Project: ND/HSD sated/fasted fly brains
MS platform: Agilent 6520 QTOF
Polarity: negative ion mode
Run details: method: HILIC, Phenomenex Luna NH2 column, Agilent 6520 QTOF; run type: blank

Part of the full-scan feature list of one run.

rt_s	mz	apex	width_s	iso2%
1014	380.903	6.0e2	23	-
1015	209.937	7.5e2	8	-
1015	259.925	7.1e2	13	-
1015	268.902	6.7e2	48	-
1016	176.047	9.9e2	43	-
1016	212.915	8.7e2	4	-
1016	371.871	7.1e2	20	-
1016	253.019	5.5e2	32	-
1018	272.882	5.6e2	31	-
1020	439.876	6.3e2	18	-
1021	476.837	7.8e2	13	-
1022	289.909	9.0e2	80	-
1022	209.933	7.9e2	16	-
1022	283.267	7.2e2	9	-
1023	365.885	1.1e3	9	-
1023	290.907	8.3e2	22	-
1023	198.954	6.7e2	44	-
1023	165.020	6.3e2	15	-
1024	416.267	6.2e2	31	-
1025	395.871	1.1e3	17	-
1026	372.864	5.7e2	12	-
1029	208.072	6.1e2	9	-
1030	414.870	1.1e3	21	-
1031	270.885	1.0e3	6	-
1031	150.936	8.2e2	7	-
1031	371.867	8.0e2	31	-
1032	518.848	9.5e2	39	-
1032	807.988	7.7e2	19	-
1032	706.997	6.3e2	10	-
1032	208.069	6.3e2	32	-
1033	176.044	1.1e3	11	-
1034	268.898	7.0e2	19	-
1037	247.043	6.0e2	36	-
1038	235.922	6.3e2	8	-
1039	192.953	5.7e2	21	-
1040	958.971	5.8e2	20	-
1041	270.888	1.0e3	14	-
1041	259.924	5.9e2	16	-
1042	212.916	6.4e2	20	-
1042	270.934	6.3e2	6	-
1045	1041.041	1.1e3	81	-
1047	807.996	5.4e2	15	-
1048	500.837	6.2e2	18	-
1049	248.971	1.2e3	19	-
1049	209.935	8.0e2	22	-
1049	285.047	5.6e2	18	-
1050	365.886	6.3e2	6	-
1053	114.928	8.1e2	12	-
1055	268.901	6.7e2	62	-
1055	967.996	6.5e2	12	-
1055	94.981	5.4e2	24	-
1056	208.068	8.6e2	9	-
1056	165.020	5.8e2	25	-
1057	290.909	6.5e2	11	-
1058	455.835	6.6e2	12	-
1058	283.262	5.8e2	17	-
1060	365.890	7.8e2	59	-
1060	198.951	6.5e2	7	-
1061	318.886	7.2e2	11	-
1062	235.920	5.6e2	6	-
1063	260.923	5.8e2	18	-
1064	212.919	7.1e2	16	-
1065	208.066	6.7e2	6	-
1067	517.854	7.3e2	11	-
1068	255.236	1.2e3	7	-
1068	314.897	6.8e2	10	-
1068	198.956	5.6e2	8	-
1069	519.848	6.7e2	34	-
1070	257.926	1.2e3	36	-
1070	259.920	9.9e2	21	-
1070	121.030	8.7e2	29	-
1070	272.884	6.5e2	15	-
1070	444.864	5.9e2	42	-
1070	435.083	5.7e2	25	-
1071	283.266	6.6e2	26	-
1071	272.881	6.1e2	21	-
1071	596.798	5.5e2	8	-
1072	270.887	1.1e3	8	-
1072	194.939	8.3e2	12	-
1072	143.108	7.7e2	75	-
1072	141.017	7.0e2	49	-
1073	192.903	1.2e3	45	-
1074	195.033	7.7e2	6	-
1074	455.832	5.9e2	11	-
1075	194.905	7.8e2	9	-
1076	198.952	7.4e2	12	-
1076	399.862	6.5e2	11	-
1076	553.814	5.8e2	22	-
1078	290.909	8.5e2	34	-
1079	270.883	1.1e3	21	-
1079	137.936	8.6e2	37	-
1079	270.934	8.6e2	6	-
1079	253.019	6.1e2	16	-
1080	595.778	7.9e2	14	-
1080	807.990	6.1e2	64	-
1080	491.795	5.9e2	6	-
1081	194.936	1.3e3	71	-
1081	596.790	6.8e2	12	-
1082	255.233	1.3e3	37	-
1082	208.068	9.5e2	41	-
1082	176.046	8.7e2	41	-
1082	152.933	8.0e2	22	-
1082	330.917	5.8e2	6	-
1083	174.059	7.8e2	25	-
1083	283.266	7.3e2	4	-
1083	672.758	5.8e2	11	-
1084	416.270	6.5e2	19	-
1084	580.817	6.4e2	28	-
1085	550.767	7.4e2	27	-
1085	212.921	6.4e2	11	-
1085	706.991	6.4e2	5	-
1085	176.930	5.5e2	17	-
1086	138.938	9.8e2	31	-
1086	691.976	9.6e2	27	-
1086	1034.989	9.2e2	7	-
1086	314.908	8.7e2	11	-
1086	439.877	8.3e2	55	-
1087	209.935	1.2e3	48	-
1089	371.868	1.1e3	31	-
1090	152.930	8.6e2	19	-
1090	372.863	7.8e2	6	-
1090	120.037	7.0e2	34	-
1091	672.760	6.3e2	10	-
1092	98.952	6.5e2	28	-
1092	706.992	6.3e2	17	-
1092	435.085	6.2e2	6	-
1092	94.981	5.5e2	20	-
1093	270.887	1.1e3	10	-
1093	270.934	8.7e2	26	-
1093	141.015	6.6e2	20	-
1094	499.846	6.0e2	12	-
1095	194.933	1.1e3	11	-
1095	372.867	8.6e2	23	-
1095	171.137	7.9e2	12	-
1095	551.819	6.5e2	17	-
1096	212.922	5.5e2	11	-
1097	152.933	9.2e2	6	-
1097	314.902	7.7e2	10	-
1097	1034.997	6.2e2	11	-
1098	259.921	1.2e3	47	-
1098	596.798	6.4e2	12	-
1098	247.045	5.8e2	9	-
1099	353.857	9.5e2	57	-
1099	176.047	8.9e2	12	-
1099	121.028	8.7e2	5	-
1100	283.264	7.4e2	19	-
1100	657.794	6.6e2	18	-
1100	227.199	5.5e2	22	-
1101	171.140	1.1e3	8	-
1101	416.266	5.6e2	13	-
1102	132.995	6.9e2	5	-
1104	313.913	5.8e2	14	-
1105	372.866	9.9e2	38	-
1105	455.836	9.7e2	36	-
1105	186.973	8.8e2	49	-
1105	134.974	5.7e2	58	-
1106	551.812	6.0e2	18	-
1107	491.802	6.7e2	24	-
1107	270.885	6.7e2	10	-
1107	614.783	5.5e2	38	-
1108	613.785	7.0e2	32	-
1108	734.760	5.6e2	25	-
1109	141.017	6.3e2	10	-
1111	287.909	1.3e3	8	-
1112	413.872	1.0e3	7	-
1112	208.066	8.9e2	21	-
1114	290.909	5.9e2	18	-
1115	672.751	7.7e2	34	-
1115	177.040	6.0e2	14	-
1116	550.767	8.9e2	43	-
1116	283.264	8.6e2	38	-
1116	198.954	7.3e2	20	-
1117	726.788	5.5e2	21	-
1117	192.908	5.4e2	6	-
1118	630.793	9.0e2	40	-
1118	339.895	6.7e2	14	-
1119	260.918	9.9e2	10	-
1119	143.110	8.1e2	14	-
1120	435.083	1.2e3	15	-
1120	371.871	1.1e3	16	-
1120	431.834	7.9e2	14	-
1122	477.841	1.3e3	35	-
1122	554.817	1.0e3	42	-
1122	708.775	6.6e2	46	-
1122	786.750	5.7e2	14	-
1123	595.783	1.1e3	56	-
1123	734.770	9.3e2	32	-
1123	640.781	6.1e2	25	-
1124	313.053	1.3e3	14	-
1124	455.837	1.2e3	12	-
1124	353.859	9.7e2	19	-
1124	499.843	8.7e2	78	-
1124	614.787	7.6e2	32	-
1124	654.745	6.3e2	43	-
1125	700.794	7.4e2	27	-
1125	333.021	7.3e2	6	-
1125	716.756	7.1e2	12	-
1125	283.024	6.2e2	7	-
1125	681.793	6.0e2	42	-
1126	502.994	9.8e2	9	-
1126	551.821	8.1e2	6	-
1126	311.022	7.8e2	7	-
1126	623.820	5.5e2	12	-
1127	682.787	8.5e2	18	-
1127	208.070	8.2e2	14	-
1127	215.068	5.5e2	6	-
1128	455.834	1.3e3	27	-
1128	366.987	1.2e3	11	-
1128	413.854	1.2e3	13	-
1128	354.855	1.2e3	110	-
1128	657.794	9.7e2	22	-
1128	159.116	6.4e2	6	-
1128	733.768	5.9e2	18	-
1128	356.993	5.8e2	50	-
1129	501.840	8.4e2	54	-
1129	759.767	5.7e2	31	-
1129	726.785	5.6e2	40	-
1130	637.787	7.9e2	33	-
1130	318.146	5.6e2	6	-
1131	516.800	8.5e2	14	-
1131	551.814	6.3e2	17	-
1131	94.981	6.1e2	24	-
1132	208.068	8.5e2	27	-
1132	332.913	5.9e2	7	-
1133	314.903	1.0e3	28	-
1133	253.017	7.9e2	17	-
1133	655.790	7.7e2	53	-
1133	432.833	7.6e2	42	-
1133	478.837	7.5e2	46	-
1133	672.756	6.8e2	27	-
1133	593.786	6.7e2	24	-
1133	491.803	6.7e2	37	-
1133	492.800	6.5e2	39	-
1133	259.015	6.3e2	7	-
1133	673.765	5.8e2	6	-
1133	254.959	5.6e2	10	-
1134	174.050	1.1e3	10	-
1134	137.937	1.0e3	38	-
1134	285.047	8.9e2	10	-
1134	760.764	8.3e2	43	-
1134	622.823	8.0e2	52	-
1134	613.781	7.3e2	16	-
1134	690.761	6.3e2	42	-
1135	442.865	9.3e2	12	-
1136	371.868	1.2e3	26	-
1136	350.862	7.5e2	14	-
1136	502.837	7.0e2	28	-
1136	332.904	5.8e2	12	-
1137	209.937	8.3e2	14	-
1137	354.859	7.8e2	13	-
1137	195.905	5.6e2	10	-
1138	553.818	1.2e3	54	-
1138	141.017	8.3e2	15	-
1138	431.837	7.1e2	24	-
1138	161.043	5.8e2	8	-
1139	613.787	7.5e2	23	-
1139	115.077	7.3e2	43	-
1139	431.840	7.1e2	13	-
1140	639.781	1.2e3	33	-
1140	399.864	1.1e3	42	-
1140	416.872	9.4e2	7	-
1140	211.030	8.5e2	7	-
1140	339.899	7.1e2	25	-
1140	176.981	6.5e2	20	-
1140	864.734	6.4e2	48	-
1141	177.042	9.1e2	11	-
1141	550.771	8.0e2	16	-
1141	285.097	7.3e2	30	-
1141	1031.980	5.6e2	18	-
1142	186.974	1.2e3	22	-
1142	187.097	1.0e3	9	-
1142	442.867	1.0e3	40	-
1142	657.787	7.5e2	21	-
1142	275.880	7.3e2	31	-
1143	115.004	1.0e3	7	-
1143	171.138	8.1e2	15	-
1143	235.180	6.0e2	11	-
1143	658.783	5.6e2	8	-
1144	176.931	9.2e2	19	-
1145	554.813	8.6e2	20	-
1145	657.796	7.7e2	14	-
1145	480.967	7.0e2	9	-
1146	439.876	1.3e3	76	-
1146	336.033	1.1e3	12	-
1146	501.835	8.8e2	32	-
1146	1034.991	8.2e2	59	-
1146	588.954	6.5e2	11	-
1146	544.843	5.5e2	38	-
1147	560.806	8.6e2	38	-
1147	416.268	7.5e2	31	-
1147	289.907	5.8e2	17	-
1147	621.825	5.5e2	8	-
1148	420.995	1.2e3	7	-
1148	538.955	7.0e2	19	-
1148	761.767	5.8e2	44	-
1149	182.996	1.3e3	7	-
1149	209.932	1.0e3	7	-
1149	595.796	6.3e2	12	-
1149	492.955	6.1e2	10	-
1149	212.915	5.8e2	13	-
1150	260.919	1.1e3	35	-
1150	134.971	9.9e2	6	-
1150	430.970	8.8e2	12	-
1150	380.969	7.9e2	12	-
1150	313.900	6.0e2	10	-
1150	379.905	5.8e2	11	-
1151	380.905	1.2e3	62	-
1151	372.864	1.1e3	21	-
1151	416.873	1.1e3	9	-
1151	349.000	5.9e2	6	-
1151	658.793	5.9e2	10	-
1152	596.810	1.0e3	8	-
1152	314.899	1.0e3	12	-
1152	253.020	7.7e2	12	-
1153	655.790	5.7e2	9	-
1154	427.877	8.0e2	9	-
1155	314.905	9.9e2	10	-
1155	253.915	9.8e2	7	-
1155	334.864	9.6e2	5	-
1155	371.868	8.9e2	15	-
1155	486.851	8.3e2	10	-
1155	488.958	6.9e2	13	-
1155	564.816	5.4e2	9	-
1156	318.887	1.3e3	27	-
1156	276.882	8.0e2	13	-
1156	276.930	7.3e2	9	-
1157	173.079	1.1e3	6	-
1157	330.983	8.0e2	15	-
1157	130.993	7.0e2	12	-
1157	438.965	6.9e2	14	-
1157	292.088	6.9e2	11	-
1157	379.910	6.6e2	16	-
1157	276.927	6.5e2	14	-
1157	706.995	5.9e2	14	-
1157	409.867	5.5e2	10	-
1158	349.905	1.2e3	8	-
1158	582.831	6.2e2	19	-
1158	470.898	5.7e2	8	-
1159	285.048	1.1e3	50	-
1159	290.944	8.1e2	11	-
1159	596.819	6.5e2	4	-
1159	235.182	6.4e2	34	-
1160	522.878	1.3e3	13	-
1160	238.979	7.3e2	12	-
1161	340.928	1.2e3	5	-
1161	388.969	9.1e2	8	-
1161	418.904	8.5e2	10	-
1161	416.267	8.1e2	25	-
1161	197.957	6.6e2	8	-
1162	306.079	6.6e2	5	-
1162	88.989	5.8e2	11	-
1162	613.782	5.5e2	16	-
1163	415.877	1.1e3	26	-
1163	212.916	5.7e2	9	-
1164	94.979	8.4e2	21	-
1164	176.983	7.0e2	13	-
1164	196.996	5.5e2	10	-
1165	807.982	7.4e2	8	-
1165	655.795	7.2e2	30	-
1165	176.978	6.2e2	10	-
1166	196.907	1.3e3	18	-
1166	638.787	1.2e3	15	-
1166	309.101	1.1e3	7	-
1166	595.785	9.8e2	10	-
1166	520.843	8.9e2	17	-
1166	358.878	8.5e2	35	-
1166	657.797	6.9e2	19	-
1166	276.928	6.0e2	13	-
1167	171.138	9.9e2	51	-
1167	285.100	7.4e2	19	-
1167	760.771	6.4e2	18	-
1168	168.962	6.5e2	24	-
1168	630.789	6.2e2	11	-
1169	458.827	1.1e3	16	-
1169	413.826	1.0e3	14	-
1169	177.041	7.6e2	21	-
1169	658.788	6.0e2	17	-
1169	734.766	5.9e2	26	-
1170	1030.013	1.2e3	212	-
1170	120.038	1.2e3	9	-
1170	260.920	1.2e3	12	-
1170	176.044	9.8e2	4	-
1170	794.009	7.4e2	17	-
1170	706.995	7.0e2	27	-
1170	193.054	6.6e2	58	-
1170	374.858	6.3e2	18	-
1170	516.798	5.6e2	9	-
1171	141.016	1.1e3	46	-
1171	390.860	9.7e2	6	-
1171	276.881	5.5e2	7	-
1172	212.910	8.1e2	31	-
1172	595.775	7.1e2	6	-
1172	313.893	5.9e2	11	-
1173	306.077	8.2e2	9	-
1173	177.042	6.9e2	23	-
1174	270.929	8.6e2	6	-
1174	502.010	8.0e2	6	-
1174	388.821	5.6e2	19	-
1176	494.939	6.3e2	18	-
1176	435.079	6.1e2	9	-
